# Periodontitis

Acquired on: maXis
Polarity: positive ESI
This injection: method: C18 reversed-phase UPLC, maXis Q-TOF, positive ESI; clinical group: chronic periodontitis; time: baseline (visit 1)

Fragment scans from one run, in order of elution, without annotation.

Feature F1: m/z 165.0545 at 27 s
91.0546;7.87
93.0711;9.31
103.0522;25.95
104.0584;5.21
120.0805;100.00
123.0079;7.98
124.9743;6.65
125.9851;4.43
133.9811;6.32
143.9752;6.54
147.0458;5.76
149.0599;10.31
150.9637;7.10
152.9563;4.66
155.0371;6.32
162.9769;6.21

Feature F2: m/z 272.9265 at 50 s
156.9145;8.13
185.1356;9.78
185.9033;8.48
194.9117;15.66
198.9309;31.32
203.9144;11.31
216.9421;23.08
222.9480;7.89
230.9300;12.01
231.9315;10.36
232.9295;9.78
234.9518;100.00
239.9413;13.20
251.9089;10.49
252.9658;18.02
254.0739;10.96
257.9659;34.16
270.9183;14.26

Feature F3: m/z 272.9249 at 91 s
158.9297;8.49
180.9199;10.33
198.9330;23.00
206.8844;11.07
214.9211;16.36
216.9418;47.49
216.9905;8.36
219.9210;8.00
219.9652;7.50
230.9343;11.44
234.9500;100.00
243.9325;8.24
251.9039;7.50
252.9617;34.69
257.9690;24.84
260.9140;13.28
261.9222;7.50
269.9204;14.51

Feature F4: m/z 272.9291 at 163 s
142.9793;8.04
158.9272;14.54
185.9008;7.91
186.9215;17.09
198.9290;27.42
208.0903;8.04
214.9160;14.93
214.9564;8.04
216.9397;18.75
221.9232;12.62
225.2793;8.42
234.9524;100.00
251.9235;10.84
252.9327;14.03
252.9632;16.08
257.9667;30.62
269.9239;15.82
272.9332;14.28

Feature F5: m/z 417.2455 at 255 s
285.8901;7.12
311.8843;13.92
322.3861;11.28
327.8844;10.08
329.8952;9.86
330.4022;6.90
330.8860;10.19
350.8683;8.54
352.8723;9.86
355.8704;10.19
365.1095;7.23
368.8733;8.00
369.3739;9.09
378.8688;7.34
387.9043;8.11
389.8513;7.01
399.8525;8.11
417.2468;100.00

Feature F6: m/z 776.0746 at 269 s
120.0799;35.96
129.1026;52.47
136.0761;21.57
189.1225;39.12
254.1298;17.36
439.2529;23.68
459.7786;24.38
481.8018;23.51
495.8004;24.73
533.3096;57.37
533.8168;17.54
534.3182;21.41
560.2599;26.49
574.2563;30.52
602.3389;30.35
730.4382;45.61
749.3950;19.99
776.0703;100.00

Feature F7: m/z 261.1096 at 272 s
133.9794;13.39
134.9403;15.82
162.9363;9.31
180.9496;14.42
193.9472;17.22
194.9091;10.59
198.9346;13.90
199.9227;8.80
200.9260;10.21
204.9351;9.31
218.9357;22.96
230.9281;10.46
234.9540;12.12
235.9456;11.10
236.9480;12.88
252.9609;9.31
253.9504;13.65
261.1091;100.00

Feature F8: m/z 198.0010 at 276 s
120.9537;25.66
122.9463;8.60
138.9626;34.84
156.9639;47.51
158.0005;13.56
158.9627;14.28
161.9597;7.87
162.1037;9.62
162.9758;8.75
163.9613;8.60
166.9541;8.02
174.9723;100.00
175.9700;18.66
175.9936;9.62
179.9914;15.01
191.1517;8.31
194.9068;13.12
198.0021;40.67

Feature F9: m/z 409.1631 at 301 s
223.9290;10.96
232.9351;14.00
288.9073;7.31
291.8891;12.55
318.8513;9.99
334.8510;7.43
336.9139;7.55
341.2370;8.89
342.8819;7.67
343.1479;7.43
343.9883;7.43
350.8708;19.97
361.3907;7.43
368.8754;9.50
369.2013;10.47
370.8746;9.14
383.1776;10.47
409.1616;100.00

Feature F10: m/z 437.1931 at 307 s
282.8845;7.78
290.9019;6.95
312.8457;7.97
314.8531;13.53
342.8491;12.70
350.8760;17.61
360.8609;14.09
362.8593;7.04
368.8851;16.41
378.8661;29.10
379.8724;6.76
396.8746;10.19
397.8747;9.45
408.1851;7.51
414.8571;20.76
414.8950;12.98
416.8471;6.21
437.1935;100.00

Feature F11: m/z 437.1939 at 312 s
315.8624;4.97
318.9156;3.95
332.8523;6.46
338.8740;6.17
339.8638;4.12
340.8427;3.95
342.8510;5.83
350.8811;9.15
351.8752;4.86
360.8590;7.55
364.3082;4.40
368.8859;11.95
369.8998;4.40
378.8733;14.87
396.8835;11.49
397.8811;4.12
414.8918;6.92
437.1953;100.00

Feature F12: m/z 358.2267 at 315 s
237.1353;10.06
262.9254;6.63
265.8639;6.63
271.9275;13.05
272.9281;6.52
273.8972;7.08
291.9018;6.52
299.3747;6.75
299.9011;14.05
300.9009;6.63
312.2131;7.19
323.3906;6.97
325.9850;7.97
327.8871;8.52
329.8910;18.25
342.1978;15.04
343.2010;20.91
358.2286;100.00

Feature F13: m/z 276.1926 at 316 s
134.9434;5.59
180.9471;7.51
198.9320;15.09
199.9352;8.73
208.9204;5.33
213.9242;5.65
216.9420;44.63
217.9369;7.45
218.9433;6.42
234.9525;100.00
235.9524;6.42
236.9504;13.10
239.9577;6.62
252.9622;23.51
254.9591;5.33
257.9674;20.81
259.9734;5.84
276.1886;7.39

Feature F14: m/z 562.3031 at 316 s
105.0853;4.94
146.0733;4.71
296.8716;5.02
303.1820;5.26
321.3982;4.63
334.9140;4.86
341.8718;4.63
428.8559;13.32
446.8578;5.02
464.0864;5.42
468.2684;4.79
484.7903;5.18
493.4545;4.54
516.3135;4.86
559.2941;8.14
559.7929;11.88
560.3029;7.26
562.3051;100.00

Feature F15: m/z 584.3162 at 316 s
210.1239;8.79
346.8501;7.08
368.8915;6.39
428.8386;4.57
464.8796;6.28
465.8529;5.14
482.8903;4.79
490.7635;7.31
532.3282;8.45
545.0765;6.85
557.1163;7.88
581.3105;14.95
581.8190;7.88
582.3004;10.85
584.3204;100.00

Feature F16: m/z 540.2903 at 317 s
382.0909;6.59
414.8377;6.37
428.8522;12.85
446.0953;6.59
446.8170;8.42
446.8590;12.20
464.8690;18.68
467.9264;7.02
484.4750;6.37
484.8017;6.70
498.4916;15.87
507.4986;15.33
507.9969;7.02
510.0096;8.75
519.5223;6.91
537.0919;5.94
537.2943;9.07
540.2917;100.00

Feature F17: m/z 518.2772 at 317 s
144.0756;6.98
154.0731;6.63
256.1329;6.63
357.8677;6.29
364.3352;7.45
410.8254;7.10
437.1944;9.55
447.8094;5.36
454.8891;5.94
456.7878;6.05
456.8206;6.87
467.4856;7.68
476.8018;8.97
492.4831;9.20
507.4923;7.68
515.2742;12.57
516.2753;6.05
518.2785;100.00

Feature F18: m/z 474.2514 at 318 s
223.0615;9.99
241.9273;9.40
338.2044;8.51
348.8656;8.96
363.8378;8.81
366.8749;10.72
375.8808;9.40
407.8638;9.25
428.8631;12.04
432.8749;9.25
437.1974;10.57
441.3279;9.99
447.8493;9.11
450.2417;8.66
461.8945;9.40
471.2535;12.04
471.7409;13.66
474.2505;100.00

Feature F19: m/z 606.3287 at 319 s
124.0918;3.27
409.1653;7.02
469.2361;3.22
514.1141;3.17
514.3035;3.11
518.2935;3.01
521.7881;3.01
526.4657;3.01
547.7424;3.17
559.1347;2.85
560.7681;3.27
566.7779;3.32
573.7427;2.96
575.0898;3.11
602.2575;3.01
603.3192;7.39
604.3264;6.54
606.3294;100.00

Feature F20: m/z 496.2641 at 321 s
121.0630;8.48
237.0674;6.75
303.1120;9.00
322.9001;6.85
343.8373;6.95
361.3834;7.36
362.8569;7.77
401.0960;7.06
414.3427;6.65
431.8286;8.28
437.1976;17.59
438.2053;12.99
460.8307;7.46
470.1799;6.95
471.1679;7.87
489.1512;6.95
493.2593;19.32
496.2646;100.00

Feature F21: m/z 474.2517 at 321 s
196.0796;4.82
251.0810;4.66
367.3697;5.06
381.8529;5.06
394.8675;4.74
410.4779;6.16
414.8658;6.48
420.1801;4.90
423.5089;4.74
432.8731;4.74
434.1583;5.06
440.9554;5.93
448.8930;5.22
453.8011;4.74
459.2994;5.53
471.2393;6.96
471.7438;7.28
474.2513;100.00

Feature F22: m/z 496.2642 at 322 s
245.8775;6.81
340.8203;7.34
344.8579;6.59
369.8848;10.47
390.3506;10.58
394.1803;6.70
404.8007;7.34
409.0851;7.56
437.1913;27.64
438.2058;6.91
441.4777;6.91
443.1674;6.70
451.4193;6.81
454.8397;11.02
472.2000;9.07
493.2649;15.98
493.7485;9.18
496.2631;100.00

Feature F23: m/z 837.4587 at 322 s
567.3130;4.68
722.2456;5.92
731.8762;5.82
735.7386;5.63
831.7444;6.20
837.4587;100.00

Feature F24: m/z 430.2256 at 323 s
106.0762;10.68
133.0654;11.06
300.8950;5.95
303.8843;6.24
305.3719;5.67
311.8893;5.76
340.8887;5.86
346.8950;8.79
363.3406;5.67
368.3157;5.48
368.8755;11.91
378.8627;5.39
389.8656;11.25
390.8550;6.90
404.8541;8.98
427.2158;9.17
428.2184;10.39
430.2247;100.00

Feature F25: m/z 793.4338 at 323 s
185.1099;3.18
726.6508;3.12
793.4347;100.00

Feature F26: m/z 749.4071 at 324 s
347.1539;1.40
392.3699;2.13
501.2018;1.46
523.2762;1.89
708.5699;1.74
747.1095;2.01
749.4069;100.00

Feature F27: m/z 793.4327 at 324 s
437.1914;3.43
638.2147;5.66
701.3257;5.32
790.5257;4.12
793.4334;100.00

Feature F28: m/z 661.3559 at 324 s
171.0708;4.83
437.1873;3.22
438.1947;3.15
549.8143;3.22
586.2164;4.17
661.3562;100.00

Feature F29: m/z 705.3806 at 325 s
110.1077;7.35
184.0775;9.84
215.0999;4.67
293.1883;5.67
437.1918;6.36
437.2344;3.98
464.2433;5.67
535.3820;5.96
548.7980;3.78
612.7629;4.07
645.4540;5.96
705.3816;100.00

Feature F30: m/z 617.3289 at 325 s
200.1006;5.17
368.8807;12.70
410.8473;5.76
437.2985;5.40
446.8536;7.52
457.0217;6.93
484.7623;6.93
509.4662;9.05
578.7719;6.70
617.3265;100.00

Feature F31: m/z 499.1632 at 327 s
98.9757;10.44
124.9910;21.72
136.9872;4.85
142.9995;4.46
170.9949;4.00
185.0113;4.23
186.0111;5.81
203.0238;4.06
233.0428;4.34
251.0563;4.23
259.0578;5.36
277.0764;7.73
438.2241;4.29
453.1673;11.68
471.1693;9.31
472.1670;5.19
490.1744;4.17
499.1647;100.00

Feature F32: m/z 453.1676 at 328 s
211.9490;2.34
215.8901;2.38
234.0426;2.58
316.9463;2.22
329.8938;2.34
357.8710;2.38
372.9669;2.42
388.3463;2.34
388.8805;2.46
395.8240;2.42
396.8337;2.90
414.8514;6.79
416.8462;2.54
418.0180;2.30
432.5020;2.26
434.8514;2.18
448.4954;3.13
453.1678;100.00

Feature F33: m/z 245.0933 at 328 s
107.0852;27.25
108.0866;10.50
119.0880;11.75
135.0807;28.00
154.0451;11.88
160.0479;13.62
163.0507;12.13
169.0498;54.74
178.0581;41.38
185.0094;11.63
205.0677;12.88
214.0728;20.00
221.9263;22.75
227.0855;74.85
236.0888;100.00
239.9340;17.87
241.0614;12.00
245.0938;33.50

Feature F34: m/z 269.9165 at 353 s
94.9761;10.53
98.9753;23.41
107.0854;39.16
110.9738;10.94
123.0359;13.90
124.9906;17.90
135.0792;24.13
140.9860;10.33
156.0427;11.35
169.0520;100.00
178.0583;10.84
191.0338;13.20
194.9037;10.84
221.9187;12.27
227.0839;35.28
236.0888;18.20
245.0945;27.39
262.9150;11.04

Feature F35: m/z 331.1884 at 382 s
107.0882;3.58
161.9601;3.63
191.9415;3.19
201.0365;3.52
238.0143;3.36
238.9345;2.92
251.9071;3.58
266.2393;3.14
267.9196;3.25
276.1547;7.37
280.8681;3.36
281.8936;2.81
283.0152;4.24
283.8991;3.30
290.8951;10.68
299.8994;3.19
300.1106;3.36
331.1879;100.00

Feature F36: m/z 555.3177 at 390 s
233.0895;8.19
289.1533;100.00
290.1617;38.11
307.1620;12.89
375.8184;8.45
412.8304;7.65
419.7683;8.86
459.8535;7.65
477.4781;7.92
486.8183;8.72
488.8212;8.06
508.8117;5.50
525.3025;7.79
540.3448;10.20

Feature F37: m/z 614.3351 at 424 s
105.0659;5.21
124.0808;5.60
168.1057;5.60
263.1403;6.85
271.1454;4.63
503.8022;4.73
515.2933;5.31
516.7919;6.47
528.7711;5.50
529.1160;5.50
540.7710;5.79
566.7849;6.56
568.4330;7.53
589.0615;5.89
611.3397;8.88
611.8276;5.89
612.3893;10.33
614.3358;100.00

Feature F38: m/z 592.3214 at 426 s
115.0514;6.43
166.0903;5.92
184.1156;5.82
199.0931;6.03
243.1181;6.34
274.1512;6.13
309.1630;5.92
322.9003;7.05
419.7321;8.17
442.2470;5.92
465.8093;6.13
499.0753;5.92
537.7828;6.74
568.1151;8.58
589.3100;8.37
589.8108;9.50
590.3062;7.87
592.3184;100.00

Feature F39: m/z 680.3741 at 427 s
105.0702;5.33
225.1233;2.27
234.1283;3.01
287.1609;2.11
514.8456;3.75
552.8572;3.43
557.8718;3.01
569.8091;3.27
616.3133;2.53
622.3249;3.38
623.7371;2.22
659.0458;2.01
665.0818;2.27
666.2698;3.38
677.3771;4.64
677.8796;4.86
678.3938;2.22
680.3738;100.00

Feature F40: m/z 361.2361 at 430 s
249.1125;6.69
281.8927;9.43
288.8905;9.43
290.8958;10.31
299.9009;10.31
301.8637;7.57
309.8663;6.47
314.8764;6.69
318.9035;9.43
319.8986;8.22
321.0188;6.91
321.3792;6.91
325.8769;7.02
329.8864;20.07
330.8844;10.31
340.9123;6.58
349.8820;6.58
361.2344;100.00

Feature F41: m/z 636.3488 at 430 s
233.1099;2.58
410.8406;3.18
446.8600;4.05
447.8520;3.69
465.8738;3.14
487.0997;2.66
515.1114;2.46
525.2621;2.54
539.5461;2.74
549.5558;2.66
558.9804;2.74
569.8846;2.46
582.7458;2.62
595.3089;3.93
633.3400;3.73
633.8411;6.75
634.3456;4.29
636.3493;100.00

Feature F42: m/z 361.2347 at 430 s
173.9651;7.25
174.9738;7.76
274.8454;7.64
290.8920;7.76
292.9008;8.14
300.9085;7.12
309.9013;7.25
314.2364;7.64
318.8985;7.25
319.0277;8.40
321.3763;7.25
333.8625;7.51
338.8970;9.67
339.8870;11.71
347.0444;7.76
347.2051;7.25
351.0435;7.51
361.2356;100.00

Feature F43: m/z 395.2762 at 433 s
227.8869;5.61
294.8175;6.74
330.8852;8.55
346.8745;6.39
347.8740;6.13
350.8604;7.77
354.8926;18.74
355.0345;6.05
356.8887;7.51
359.8836;7.60
360.8869;5.70
362.8901;5.70
372.8929;10.62
374.8833;6.56
377.8990;24.69
378.8976;6.30
379.8994;7.86
395.2776;100.00

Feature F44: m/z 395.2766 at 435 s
269.9186;8.63
305.2937;8.76
310.8400;9.31
310.8680;11.37
311.2574;8.08
322.8930;8.22
336.8708;28.08
346.8708;13.98
349.3723;8.76
350.8600;10.96
352.9274;8.08
354.8844;20.41
355.8859;9.59
369.8764;13.43
370.9116;10.82
372.8989;8.22
377.9042;34.38
395.2766;100.00

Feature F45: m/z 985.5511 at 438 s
171.1199;3.92
330.6536;4.43
374.8390;3.05
913.0635;3.34
985.5450;100.00

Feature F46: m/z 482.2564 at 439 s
105.0686;15.47
140.0834;6.65
145.0507;6.65
310.3771;6.65
313.3763;7.62
321.8823;7.62
331.1785;10.68
365.1392;10.46
368.7834;6.54
374.8474;6.65
380.8401;6.54
383.1516;7.51
398.1658;8.28
402.3553;6.97
422.4984;6.54
479.2485;12.09
479.7477;15.14
482.2549;100.00

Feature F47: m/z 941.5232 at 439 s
839.7948;3.89
941.5226;100.00

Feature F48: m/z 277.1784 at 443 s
159.1244;7.84
162.9407;12.85
180.9474;11.98
198.9301;27.12
200.9220;8.83
210.9197;7.41
212.9203;11.98
216.9420;38.01
218.9405;10.46
222.1323;7.30
230.9295;9.69
234.9522;100.00
235.9516;9.15
236.9496;8.06
239.9474;10.78
252.9604;15.47
257.9686;10.46
261.9401;12.09

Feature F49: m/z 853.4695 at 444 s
155.0940;2.56
200.1058;1.65
435.2533;2.24
606.7268;2.32
670.0938;2.24
726.6975;2.24
776.6555;2.08
853.4685;100.00

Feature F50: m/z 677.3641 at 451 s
142.0601;2.85
184.0713;2.85
243.1167;2.92
344.3761;5.15
347.1550;2.48
371.1712;4.41
453.2552;3.85
528.7507;2.85
568.2435;3.60
573.2927;2.61
584.7593;4.28
593.8495;3.60
613.0969;3.85
614.7648;2.55
615.2260;4.03
677.3687;100.00

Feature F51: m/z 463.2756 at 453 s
233.0767;11.80
243.9234;9.60
310.3638;7.96
338.8850;8.37
382.8451;10.42
402.3722;8.50
410.8507;11.66
419.8440;6.99
426.8434;9.47
428.3484;10.15
433.4135;8.37
441.8628;9.47
444.7309;10.29
448.1344;8.64
460.2740;7.27
461.2665;7.14
461.7657;7.68
463.2782;100.00

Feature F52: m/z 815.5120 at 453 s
257.6243;6.20
780.6846;5.03
815.5135;100.00

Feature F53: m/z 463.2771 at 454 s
91.1035;6.58
205.9871;5.96
299.8997;10.28
321.3761;6.37
326.9616;6.99
338.8882;9.97
354.0566;6.68
365.8429;6.48
380.8510;6.78
383.1559;8.01
390.1829;6.17
395.3181;6.48
406.8638;6.37
415.1873;7.50
460.2701;15.00
460.7715;9.35
461.2809;15.93
463.2764;100.00

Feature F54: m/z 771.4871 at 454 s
657.1785;5.58
667.2086;5.68
678.6454;5.58
723.8283;6.17
771.4865;100.00

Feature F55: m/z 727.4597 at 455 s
172.1311;6.66
725.7397;5.24
727.4607;100.00

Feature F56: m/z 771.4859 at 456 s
165.0536;2.07
331.1805;1.38
448.9670;2.00
497.1660;2.17
648.7218;1.96
685.3641;1.34
726.9231;2.55
768.5244;2.31
771.4857;100.00

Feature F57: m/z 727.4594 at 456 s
156.0723;3.55
502.6840;5.06
556.3165;5.59
654.0358;5.42
658.7056;5.51
686.7198;3.46
727.4583;100.00

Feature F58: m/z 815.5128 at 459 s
230.1063;0.87
331.1825;0.99
534.7940;1.15
701.6055;1.11
703.8550;0.87
729.4071;0.73
815.5125;100.00

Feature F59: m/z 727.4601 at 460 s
184.1033;0.76
259.1134;0.53
287.1523;1.41
303.1517;0.58
373.3052;0.54
375.1936;0.55
528.1140;0.55
542.5177;0.56
592.7625;0.58
598.7291;0.55
602.4769;0.80
641.3447;0.93
667.3162;0.54
725.1180;0.66
727.4599;100.00

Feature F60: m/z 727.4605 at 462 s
641.3506;0.83
642.3541;0.60
727.4611;100.00

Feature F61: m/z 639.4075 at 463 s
156.0714;0.66
199.0938;1.22
200.0986;0.66
214.1186;0.57
244.1271;0.60
271.1559;0.73
287.1443;0.79
375.2030;1.50
392.1912;0.53
410.8531;0.60
428.8532;0.77
446.8600;0.72
464.8789;0.63
553.2994;4.03
554.2990;0.85
567.3104;0.51
637.4170;0.73
639.4090;100.00

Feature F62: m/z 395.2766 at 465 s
261.0263;4.38
266.9697;4.23
276.8563;4.38
306.8170;4.09
310.8745;4.09
310.9096;6.46
314.8670;4.09
318.8920;4.73
329.8963;4.73
336.8700;4.81
344.0249;4.16
354.1982;4.59
354.8929;5.81
359.2047;4.59
367.8610;5.09
377.9064;15.21
378.9007;4.23
395.2779;100.00

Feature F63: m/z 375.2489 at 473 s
149.0444;6.77
194.9120;9.04
251.9171;7.25
272.8772;7.01
296.0836;8.92
300.8853;8.44
308.9241;7.01
320.1904;8.20
336.8708;11.65
337.8805;10.94
350.7121;7.37
350.8574;10.35
352.6941;7.25
354.8793;16.65
356.8860;9.52
358.8762;6.54
366.8748;8.80
375.2504;100.00

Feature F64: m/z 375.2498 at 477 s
264.8622;4.73
290.8956;6.90
306.8789;4.65
308.9052;10.58
313.8977;4.73
315.1982;5.47
318.8685;6.52
327.8860;4.73
328.8846;5.63
334.8890;7.73
337.8700;5.25
344.0438;4.88
349.2273;5.55
354.8847;17.63
355.8806;7.05
356.8746;4.95
372.8965;7.65
375.2506;100.00

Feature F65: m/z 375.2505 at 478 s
272.8802;7.46
286.8708;5.53
294.8017;5.97
294.8963;7.11
295.2002;5.71
299.9178;5.71
308.9099;10.01
315.1952;18.53
319.8618;7.20
320.8930;7.81
327.0661;6.06
346.8772;7.20
352.9327;6.41
354.8882;9.92
355.8938;6.67
356.8793;6.93
372.8994;9.92
375.2507;100.00

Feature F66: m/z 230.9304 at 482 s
98.9770;13.59
109.0975;9.84
112.9892;15.65
123.1191;6.75
131.0014;83.98
132.9931;8.06
137.1329;8.91
149.0119;27.64
167.0258;10.03
171.1054;26.05
172.0295;9.28
180.1082;74.80
182.9348;10.97
189.1147;75.05
198.1195;100.00
199.0315;6.75
211.2069;31.86
212.2078;6.75

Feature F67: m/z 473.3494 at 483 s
112.0269;7.42
131.0009;3.53
217.1266;7.70
223.0510;5.67
226.1292;2.58
267.1617;3.06
285.1732;6.55
303.1850;5.82
322.2275;100.00
322.7276;33.28
323.2310;9.44
323.7311;2.78
324.2227;4.24
331.2290;4.09
359.2100;7.26
360.2121;3.00
377.2202;3.92
473.3493;12.65

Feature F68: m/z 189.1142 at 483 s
95.0830;6.92
98.9749;14.34
100.9554;7.42
100.9922;6.16
111.1113;6.41
112.9880;15.98
123.1094;4.78
131.0007;100.00
132.0043;6.92
149.0112;31.32
150.0145;10.57
167.0209;11.19
171.1061;6.79
172.9698;5.28
180.1086;23.02

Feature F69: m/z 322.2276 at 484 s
112.0268;15.47
131.0005;10.01
149.0128;4.27
217.1251;13.37
223.0520;4.79
226.1375;2.20
267.1629;14.38
268.1651;4.34
269.9259;3.74
285.1753;14.49
285.2466;2.80
286.0679;2.55
286.1789;3.99
295.0715;2.59
300.9214;2.80
303.1832;8.05
304.1903;2.73
322.2277;100.00

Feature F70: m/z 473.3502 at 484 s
112.0271;4.59
131.0004;6.60
217.1272;4.45
223.0504;15.03
267.1623;8.42
303.1844;7.58
322.2274;100.00
322.7277;34.96
323.2281;11.04
324.2271;4.87
331.2323;7.07
331.7377;5.80
359.2089;8.33
377.2199;5.10
410.1751;4.63
415.1402;4.21
415.2125;4.21
473.3503;20.36

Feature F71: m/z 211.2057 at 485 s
98.9763;5.63
112.9911;18.24
131.0014;100.00
132.0071;5.71
149.0124;48.14
150.0127;5.63
157.9418;8.49
167.0227;9.92
171.1033;5.46
180.1100;14.28
182.9412;5.55
184.9656;7.06
189.0908;7.73
189.1135;21.77
193.1935;6.56
194.9111;5.88
198.1207;16.98
211.2051;26.39

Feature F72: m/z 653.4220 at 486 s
181.0287;6.38
183.0326;6.11
194.1151;4.47
352.2351;4.20
368.8804;5.84
369.1788;5.47
487.1283;4.75
543.1956;4.47
556.8595;4.29
562.7863;6.20
568.7890;5.93
599.0757;6.75
602.7661;6.38
613.3483;5.38
617.0901;4.47
632.3964;5.38
651.9186;5.66
653.4246;100.00

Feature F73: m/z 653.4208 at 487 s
125.9214;5.68
147.1235;5.97
175.0838;5.68
181.0252;8.81
200.9940;5.59
239.0481;4.93
283.1086;7.48
313.1207;8.43
369.1830;5.97
430.8365;5.40
531.7480;5.59
543.1837;5.02
555.2801;6.44
555.4504;4.54
555.5613;5.49
614.2330;5.68
644.8192;4.93
653.4196;100.00

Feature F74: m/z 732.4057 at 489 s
331.1900;7.84
426.8334;8.71
454.1770;9.87
476.4217;8.42
614.0991;6.38
646.7522;8.71
674.0949;6.68
708.6849;9.29
711.2679;13.35
711.7079;7.26
712.2805;6.96
712.9264;9.00
729.2774;9.58
729.6592;8.71
729.8762;14.22
729.9175;6.38
730.4222;10.02
732.4055;100.00
